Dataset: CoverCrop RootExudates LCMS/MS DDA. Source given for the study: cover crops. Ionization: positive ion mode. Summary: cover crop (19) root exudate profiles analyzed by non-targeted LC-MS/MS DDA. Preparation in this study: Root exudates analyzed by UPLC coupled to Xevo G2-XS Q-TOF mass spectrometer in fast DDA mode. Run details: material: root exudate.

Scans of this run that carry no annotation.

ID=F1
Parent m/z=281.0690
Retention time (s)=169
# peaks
mz = 70.070; RelativeIntensity = 4
mz = 119.033; RelativeIntensity = 8
mz = 119.041; RelativeIntensity = 4
mz = 133.029; RelativeIntensity = 3
mz = 136.062; RelativeIntensity = 100
mz = 137.063; RelativeIntensity = 5
mz = 137.074; RelativeIntensity = 4
mz = 147.092; RelativeIntensity = 3
mz = 162.042; RelativeIntensity = 47
mz = 172.039; RelativeIntensity = 12
$$$$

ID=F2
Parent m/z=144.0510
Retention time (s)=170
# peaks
mz = 77.039; RelativeIntensity = 40
mz = 91.054; RelativeIntensity = 29
mz = 103.054; RelativeIntensity = 22
mz = 115.054; RelativeIntensity = 100
mz = 116.059; RelativeIntensity = 29
mz = 117.061; RelativeIntensity = 50
mz = 127.054; RelativeIntensity = 63
mz = 128.051; RelativeIntensity = 62
mz = 129.056; RelativeIntensity = 13
mz = 142.065; RelativeIntensity = 19
$$$$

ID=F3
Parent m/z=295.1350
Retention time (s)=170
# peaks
mz = 91.055; RelativeIntensity = 21
mz = 119.049; RelativeIntensity = 21
mz = 120.080; RelativeIntensity = 10
mz = 120.087; RelativeIntensity = 4
mz = 136.075; RelativeIntensity = 100
mz = 137.078; RelativeIntensity = 4
$$$$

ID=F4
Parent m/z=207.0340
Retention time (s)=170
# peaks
mz = 84.957; RelativeIntensity = 10
mz = 91.053; RelativeIntensity = 27
mz = 91.058; RelativeIntensity = 17
mz = 105.034; RelativeIntensity = 100
mz = 108.044; RelativeIntensity = 24
mz = 118.043; RelativeIntensity = 10
mz = 119.048; RelativeIntensity = 17
mz = 132.020; RelativeIntensity = 11
mz = 149.059; RelativeIntensity = 45
mz = 149.066; RelativeIntensity = 16
$$$$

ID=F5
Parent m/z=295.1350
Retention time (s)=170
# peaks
mz = 91.051; RelativeIntensity = 9
mz = 91.057; RelativeIntensity = 16
mz = 119.050; RelativeIntensity = 19
mz = 120.081; RelativeIntensity = 23
mz = 136.077; RelativeIntensity = 100
mz = 137.076; RelativeIntensity = 4
$$$$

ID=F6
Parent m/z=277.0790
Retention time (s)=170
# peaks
mz = 84.081; RelativeIntensity = 66
mz = 84.088; RelativeIntensity = 17
mz = 105.080; RelativeIntensity = 17
mz = 111.060; RelativeIntensity = 28
mz = 148.042; RelativeIntensity = 40
mz = 150.054; RelativeIntensity = 47
mz = 160.040; RelativeIntensity = 84
mz = 231.079; RelativeIntensity = 100
mz = 231.092; RelativeIntensity = 24
mz = 259.120; RelativeIntensity = 40
$$$$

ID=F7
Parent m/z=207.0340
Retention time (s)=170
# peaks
mz = 84.961; RelativeIntensity = 10
mz = 91.054; RelativeIntensity = 27
mz = 105.035; RelativeIntensity = 100
mz = 108.045; RelativeIntensity = 28
mz = 118.041; RelativeIntensity = 9
mz = 119.049; RelativeIntensity = 9
mz = 132.020; RelativeIntensity = 8
mz = 149.024; RelativeIntensity = 13
mz = 149.052; RelativeIntensity = 10
mz = 149.063; RelativeIntensity = 33
$$$$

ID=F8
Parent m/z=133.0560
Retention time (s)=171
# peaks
mz = 77.038; RelativeIntensity = 12
mz = 89.040; RelativeIntensity = 26
mz = 104.048; RelativeIntensity = 12
mz = 104.056; RelativeIntensity = 18
mz = 106.063; RelativeIntensity = 16
mz = 115.054; RelativeIntensity = 10
mz = 116.049; RelativeIntensity = 100
mz = 117.061; RelativeIntensity = 25
mz = 118.062; RelativeIntensity = 75
mz = 118.068; RelativeIntensity = 26
$$$$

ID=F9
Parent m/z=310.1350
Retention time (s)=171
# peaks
mz = 119.050; RelativeIntensity = 4
mz = 147.044; RelativeIntensity = 4
mz = 175.040; RelativeIntensity = 28
mz = 207.066; RelativeIntensity = 20
mz = 251.091; RelativeIntensity = 100
mz = 252.089; RelativeIntensity = 5
mz = 252.102; RelativeIntensity = 6
$$$$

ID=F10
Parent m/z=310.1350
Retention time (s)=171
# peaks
mz = 147.043; RelativeIntensity = 4
mz = 175.038; RelativeIntensity = 21
mz = 207.063; RelativeIntensity = 14
mz = 251.092; RelativeIntensity = 100
mz = 252.096; RelativeIntensity = 7
$$$$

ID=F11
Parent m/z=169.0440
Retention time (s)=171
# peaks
mz = 115.054; RelativeIntensity = 100
mz = 116.047; RelativeIntensity = 4
mz = 116.054; RelativeIntensity = 5
mz = 140.048; RelativeIntensity = 4
mz = 142.066; RelativeIntensity = 9
$$$$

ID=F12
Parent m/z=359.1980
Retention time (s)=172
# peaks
mz = 86.097; RelativeIntensity = 14
mz = 114.102; RelativeIntensity = 9
mz = 130.098; RelativeIntensity = 10
mz = 137.060; RelativeIntensity = 7
mz = 221.118; RelativeIntensity = 11
mz = 238.183; RelativeIntensity = 11
mz = 254.176; RelativeIntensity = 100
mz = 255.178; RelativeIntensity = 6
mz = 256.190; RelativeIntensity = 12
mz = 324.194; RelativeIntensity = 16
$$$$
